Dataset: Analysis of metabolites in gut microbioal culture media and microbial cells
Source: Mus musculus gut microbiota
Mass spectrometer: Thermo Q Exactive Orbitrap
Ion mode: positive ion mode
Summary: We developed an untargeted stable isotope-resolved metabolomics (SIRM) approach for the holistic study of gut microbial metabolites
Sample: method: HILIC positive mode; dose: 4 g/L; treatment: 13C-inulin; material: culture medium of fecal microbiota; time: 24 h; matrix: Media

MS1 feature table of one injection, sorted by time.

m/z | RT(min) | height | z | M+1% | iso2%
174.0709 | 8.90 | 9.0e5 | - | - | -
229.0300 | 8.92 | 7.2e6 | - | - | -
90.9675 | 8.92 | 3.6e6 | - | - | -
255.1700 | 8.92 | 1.4e6 | - | - | -
230.0110 | 8.92 | 1.2e6 | - | - | -
521.1899 | 8.92 | 1.2e6 | - | - | -
162.0041 | 8.92 | 1.1e6 | - | - | -
256.0215 | 8.92 | 1.1e6 | - | - | -
546.1524 | 8.92 | 1.0e6 | - | - | -
368.0933 | 8.92 | 9.7e5 | - | - | -
165.0545 | 8.92 | 8.4e5 | - | - | -
283.0765 | 8.94 | 4.2e6 | - | - | -
202.0708 | 8.94 | 1.8e6 | - | - | -
332.1445 | 8.94 | 1.5e6 | - | - | -
137.1072 | 8.94 | 1.3e6 | - | - | -
248.0019 | 8.94 | 1.3e6 | - | - | -
193.0316 | 8.94 | 1.1e6 | - | - | -
269.1255 | 8.97 | 8.0e6 | - | - | -
162.0968 | 8.97 | 5.2e6 | - | - | -
105.0701 | 8.97 | 4.7e6 | - | - | -
114.0551 | 8.97 | 2.9e6 | - | - | -
117.0652 | 8.97 | 2.4e6 | - | - | -
157.0737 | 8.97 | 2.1e6 | - | - | -
116.0618 | 8.97 | 1.9e6 | - | - | -
268.1221 | 8.97 | 1.9e6 | - | - | -
252.0354 | 8.97 | 1.7e6 | - | - | -
373.1822 | 8.97 | 1.5e6 | - | - | -
303.1394 | 8.97 | 1.5e6 | - | - | -
111.0555 | 8.97 | 1.4e6 | - | - | -
285.1070 | 8.97 | 1.3e6 | - | - | -
307.1504 | 8.97 | 1.3e6 | - | - | -
284.1037 | 8.97 | 1.2e6 | - | - | -
276.1008 | 8.97 | 1.1e6 | - | - | -
118.0686 | 8.97 | 9.7e5 | - | - | -
379.2015 | 8.97 | 8.6e5 | - | - | -
192.0774 | 8.99 | 7.1e6 | - | - | -
175.0703 | 8.99 | 3.1e6 | - | - | -
350.1952 | 8.99 | 2.0e6 | - | - | -
166.0531 | 8.99 | 1.8e6 | - | - | -
463.2022 | 8.99 | 9.4e5 | - | - | -
194.0842 | 9.01 | 4.8e6 | - | - | -
195.0875 | 9.01 | 3.4e6 | - | - | -
259.1218 | 9.01 | 3.1e6 | - | - | -
174.0670 | 9.01 | 1.9e6 | - | - | -
149.0265 | 9.01 | 1.3e6 | - | - | -
523.2602 | 9.01 | 1.3e6 | 2 | 48 | -
92.0887 | 9.01 | 1.2e6 | - | - | -
176.0736 | 9.01 | 1.1e6 | - | - | -
196.0910 | 9.01 | 1.1e6 | - | - | -
376.1705 | 9.04 | 4.3e6 | 1 | 18 | -
91.0524 | 9.04 | 1.5e6 | - | - | -
146.1650 | 9.04 | 1.3e6 | - | - | -
637.2481 | 9.04 | 1.2e6 | 1 | 39 | 82
203.1388 | 9.06 | 1.8e6 | - | - | -
88.0398 | 9.06 | 1.2e6 | - | - | -
516.2288 | 9.06 | 9.5e5 | - | - | -
208.0635 | 9.06 | 8.7e5 | - | - | -
132.0654 | 9.09 | 4.9e6 | - | - | -
137.0911 | 9.09 | 4.4e6 | - | - | -
116.0707 | 9.09 | 2.1e6 | - | - | -
83.0610 | 9.09 | 1.9e6 | - | - | -
246.1807 | 9.09 | 1.7e6 | - | - | -
145.0970 | 9.09 | 1.2e6 | - | - | -
120.0808 | 9.09 | 1.0e6 | - | - | -
121.0874 | 9.11 | 4.3e6 | - | - | -
122.0721 | 9.11 | 3.0e6 | - | - | -
92.0895 | 9.11 | 2.7e6 | - | - | -
269.0972 | 9.11 | 2.2e6 | - | - | -
444.2102 | 9.11 | 9.8e5 | - | - | -
194.9777 | 9.11 | 9.2e5 | - | - | -
149.0459 | 9.11 | 9.0e5 | - | - | -
75.0632 | 9.11 | 8.6e5 | - | - | -
275.1529 | 9.13 | 7.5e6 | - | - | -
133.0792 | 9.13 | 5.1e6 | - | - | -
269.0618 | 9.13 | 4.4e6 | 1 | 22 | 7
148.0426 | 9.13 | 4.0e6 | - | - | -
172.0601 | 9.13 | 2.7e6 | - | - | -
152.0733 | 9.13 | 2.0e6 | - | - | -
239.1134 | 9.13 | 1.5e6 | - | - | -
132.0562 | 9.13 | 1.5e6 | - | - | -
200.1027 | 9.13 | 1.4e6 | - | - | -
240.1168 | 9.13 | 1.4e6 | - | - | -
237.1068 | 9.13 | 1.3e6 | - | - | -
216.1445 | 9.13 | 1.0e6 | - | - | -
60.9107 | 9.13 | 9.8e5 | - | - | -
350.0468 | 9.13 | 9.6e5 | - | - | -
122.0271 | 9.16 | 4.7e6 | - | - | -
217.1292 | 9.16 | 1.2e6 | - | - | -
219.1359 | 9.16 | 1.2e6 | - | - | -
220.0812 | 9.16 | 1.0e6 | - | - | -
76.0674 | 9.18 | 4.6e6 | - | - | -
124.0789 | 9.18 | 3.7e6 | - | - | -
223.0913 | 9.18 | 1.5e6 | - | - | -
222.0880 | 9.18 | 1.3e6 | - | - | -
208.0369 | 9.18 | 1.2e6 | - | - | -
274.0851 | 9.18 | 9.0e5 | - | - | -
122.0965 | 9.21 | 5.9e6 | 1 | 11 | -
238.1592 | 9.21 | 1.7e6 | - | - | -
154.0167 | 9.21 | 1.5e6 | - | - | -
135.0665 | 9.23 | 6.7e6 | - | - | -
